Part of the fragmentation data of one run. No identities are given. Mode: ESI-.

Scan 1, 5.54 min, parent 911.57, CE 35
HIGH [> 30 %]: 776.68, 774.69
MID [10–30 %]: 775.84
LOW [≤ 10 %]: 327.37, 733.68, 466.57

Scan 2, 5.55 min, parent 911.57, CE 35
HIGH [> 30 %]: 776.66
MID [10–30 %]: 774.72, 775.87
LOW [≤ 10 %]: 327.41, 466.49, 733.73

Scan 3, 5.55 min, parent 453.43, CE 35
HIGH [> 30 %]: 409.56, 391.43
MID [10–30 %]: 408.53, 410.49, 407.51, 434.46, 435.55, 255.36
LOW [≤ 10 %]: 421.62, 395.46, 436.62, 353.43, 392.47, 419.54, 384.24, 382.55, 381.48, 325.56

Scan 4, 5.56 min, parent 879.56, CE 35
HIGH [> 30 %]: 744.63, 742.70
MID [10–30 %]: 743.85
LOW [≤ 10 %]: 281.41, 283.37, 279.33, 480.64

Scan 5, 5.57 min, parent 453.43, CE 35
HIGH [> 30 %]: 409.54, 408.44, 381.43
MID [10–30 %]: 435.63, 391.55, 407.56, 410.55, 436.58, 379.55, 353.72, 255.28, 392.66
LOW [≤ 10 %]: 334.56, 434.62, 422.61, 351.43, 396.78, 325.52

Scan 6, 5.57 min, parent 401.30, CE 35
HIGH [> 30 %]: 356.48, 357.58
MID [10–30 %]: 373.29, 345.31, 281.38
LOW [≤ 10 %]: 354.56, 172.99, 340.31, 174.20, 369.44, 343.50, 186.86, 355.44, 117.01, 321.01, 359.57, 338.51, 317.17

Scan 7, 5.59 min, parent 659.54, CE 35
HIGH [> 30 %]: 524.47
MID [10–30 %]: 615.78, 641.25, 616.87
LOW [≤ 10 %]: 591.75, 525.59, 327.39, 597.54, 229.33, 623.82, 612.81, 613.84, 590.95, 463.50, 375.40, 627.98, 626.84, 415.35

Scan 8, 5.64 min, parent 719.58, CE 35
HIGH [> 30 %]: 672.52, 676.01, 409.32, 391.29, 255.26, 674.70, 657.15
MID [10–30 %]: 673.77, 701.18, 555.71, 682.72, 651.94, 588.13, 631.59, 548.66, 651.23, 239.39, 606.88

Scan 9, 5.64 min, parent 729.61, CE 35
HIGH [> 30 %]: 683.82
LOW [≤ 10 %]: 683.15, 279.30, 280.06, 661.70, 466.57, 685.65, 686.78

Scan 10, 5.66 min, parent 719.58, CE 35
HIGH [> 30 %]: 672.57, 650.80, 255.21, 675.89, 658.81, 657.78
MID [10–30 %]: 673.81, 674.85, 702.15, 591.11, 648.48, 555.56, 662.04, 563.89, 395.53, 678.00, 700.64, 409.41

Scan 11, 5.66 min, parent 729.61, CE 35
HIGH [> 30 %]: 683.78
LOW [≤ 10 %]: 279.26, 683.16, 466.52, 684.46

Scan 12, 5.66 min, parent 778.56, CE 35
HIGH [> 30 %]: 732.69
LOW [≤ 10 %]: 732.08, 467.66, 283.25, 327.69, 716.26

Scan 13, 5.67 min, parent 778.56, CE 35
HIGH [> 30 %]: 732.59

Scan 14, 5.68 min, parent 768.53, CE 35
HIGH [> 30 %]: 732.65
LOW [≤ 10 %]: 326.36, 570.68, 552.39

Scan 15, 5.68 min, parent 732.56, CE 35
HIGH [> 30 %]: 684.87, 685.77, 326.44
MID [10–30 %]: 570.76, 686.77, 677.65
LOW [≤ 10 %]: 671.69, 683.87, 696.77, 271.30, 672.72, 225.32, 552.71, 687.97

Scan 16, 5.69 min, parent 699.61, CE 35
HIGH [> 30 %]: 283.32, 663.59, 564.58, 405.32, 508.39, 655.01, 296.77, 279.32, 631.67
MID [10–30 %]: 437.47, 681.71, 438.66, 653.08, 417.60, 419.50, 443.30, 281.48, 660.64

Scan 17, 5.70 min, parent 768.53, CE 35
HIGH [> 30 %]: 732.59
LOW [≤ 10 %]: 326.38, 570.78

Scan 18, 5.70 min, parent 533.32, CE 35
HIGH [> 30 %]: 398.50
LOW [≤ 10 %]: 306.44, 397.81, 465.37, 489.62, 472.42, 515.74, 471.76, 514.56, 396.78

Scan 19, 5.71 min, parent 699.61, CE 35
HIGH [> 30 %]: 283.17, 437.45, 419.42, 279.38, 520.59, 417.93, 536.66, 281.35, 680.47, 668.29, 537.84, 502.66, 681.92, 564.67
MID [10–30 %]: 536.01, 655.89, 652.85, 663.93

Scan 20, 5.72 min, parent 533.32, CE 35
HIGH [> 30 %]: 398.33
MID [10–30 %]: 465.57
LOW [≤ 10 %]: 306.48, 489.65, 515.62, 471.52, 399.43, 464.58

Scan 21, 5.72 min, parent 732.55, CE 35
HIGH [> 30 %]: 685.85, 684.74, 326.38
MID [10–30 %]: 570.66, 686.84, 671.60
LOW [≤ 10 %]: 696.63, 677.70, 552.58, 225.12, 271.23, 676.77, 672.65, 255.32, 403.50

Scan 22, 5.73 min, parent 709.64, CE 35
HIGH [> 30 %]: 663.79
LOW [≤ 10 %]: 664.59

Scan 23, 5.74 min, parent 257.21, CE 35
HIGH [> 30 %]: 213.15, 195.09, 239.20, 211.17, 213.91, 171.12, 181.11
MID [10–30 %]: 215.16, 188.99, 225.15, 227.43, 240.22, 212.52, 228.33, 143.04
LOW [≤ 10 %]: 185.29, 125.21, 200.96

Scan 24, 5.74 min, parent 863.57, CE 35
HIGH [> 30 %]: 728.62
MID [10–30 %]: 726.71
LOW [≤ 10 %]: 279.35, 581.47, 283.36, 685.64, 419.35

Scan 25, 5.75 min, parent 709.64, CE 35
HIGH [> 30 %]: 663.80

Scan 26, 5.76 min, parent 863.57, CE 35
HIGH [> 30 %]: 728.71
MID [10–30 %]: 726.75
LOW [≤ 10 %]: 727.82, 279.40, 283.32, 581.54, 419.27, 685.69

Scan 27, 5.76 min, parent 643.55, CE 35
HIGH [> 30 %]: 575.32, 507.54, 598.82, 359.29, 607.37, 548.30, 556.88, 476.57, 543.59, 582.72, 588.43, 608.84, 373.40, 483.13, 580.42
MID [10–30 %]: 576.81, 429.48, 487.16

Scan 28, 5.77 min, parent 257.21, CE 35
HIGH [> 30 %]: 195.12, 239.13, 211.18, 213.25, 212.36, 225.14
MID [10–30 %]: 240.24, 196.86, 185.32, 181.16, 238.43, 242.05, 182.05, 214.34
LOW [≤ 10 %]: 209.15, 188.98, 176.81, 155.08

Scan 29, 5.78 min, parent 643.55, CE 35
HIGH [> 30 %]: 606.35, 599.86, 508.56, 574.73, 596.56, 592.68, 559.93, 584.80
MID [10–30 %]: 399.75, 279.34, 575.61, 615.38, 597.63, 507.58, 241.42, 404.73, 498.62, 464.03

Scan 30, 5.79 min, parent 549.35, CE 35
HIGH [> 30 %]: 414.37
MID [10–30 %]: 370.52
LOW [≤ 10 %]: 505.58

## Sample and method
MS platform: Thermo LTQ XL
Run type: pooled QC
Run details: chromatography: Reversed phase; Agilent Pursuit 5 C18 (150 x 2.1mm, 5um); material: Blood (plasma)
Project: Development of Novel Pancreatic Cancer Diagnostic Biomarkers via Lipidomic Profiling - Untargeted metabolomics in mice plasma
Accession: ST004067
